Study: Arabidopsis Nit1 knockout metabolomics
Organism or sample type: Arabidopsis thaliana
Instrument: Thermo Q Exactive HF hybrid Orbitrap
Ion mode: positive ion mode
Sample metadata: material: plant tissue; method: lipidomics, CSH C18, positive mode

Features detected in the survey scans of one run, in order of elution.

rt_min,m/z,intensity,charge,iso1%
6.59,413.2669,1.9e6,-,-
6.59,679.4321,1.0e6,1,50
6.59,1029.7023,9.4e5,1,74
6.59,551.4259,4.9e5,-,-
6.59,1024.7480,3.7e5,1,71
6.59,371.2412,3.3e5,-,-
6.59,338.3423,3.1e5,-,-
6.59,787.6011,3.1e5,-,-
6.59,770.4910,3.1e5,-,-
6.59,846.5998,1.6e6,1,56
6.59,676.5864,1.1e6,1,44
6.59,868.5836,7.1e5,1,40
6.59,209.0811,6.7e5,-,-
6.59,820.5485,6.3e5,-,-
6.59,434.8257,3.5e5,2,72
6.59,167.0342,3.3e5,-,-
6.59,218.1211,3.0e5,-,-
6.60,363.2688,1.3e6,1,27
6.60,807.5957,8.4e5,1,47
6.61,848.6599,2.5e6,1,56
6.61,654.6044,1.4e6,1,43
6.61,228.1052,7.8e5,-,-
6.61,130.1614,3.5e5,-,-
6.62,826.6781,1.8e6,1,44
6.63,562.5356,1.4e6,1,42
6.63,580.5462,7.7e5,1,44
6.63,327.3050,7.0e5,1,32
6.63,842.5663,6.1e5,1,54
6.63,285.2581,5.3e5,-,-
6.63,800.6589,4.7e5,1,62
6.64,585.5017,1.6e6,1,43
6.64,820.5853,1.4e6,1,48
6.64,624.5575,7.9e5,-,-
6.64,822.6440,7.6e5,1,42
6.64,940.7250,4.5e5,1,74
6.64,198.1770,2.9e5,-,-
6.65,629.5130,7.9e5,1,36
6.66,146.0637,3.7e5,-,-
6.67,788.6093,7.1e5,-,-
6.68,214.0804,1.8e6,-,-
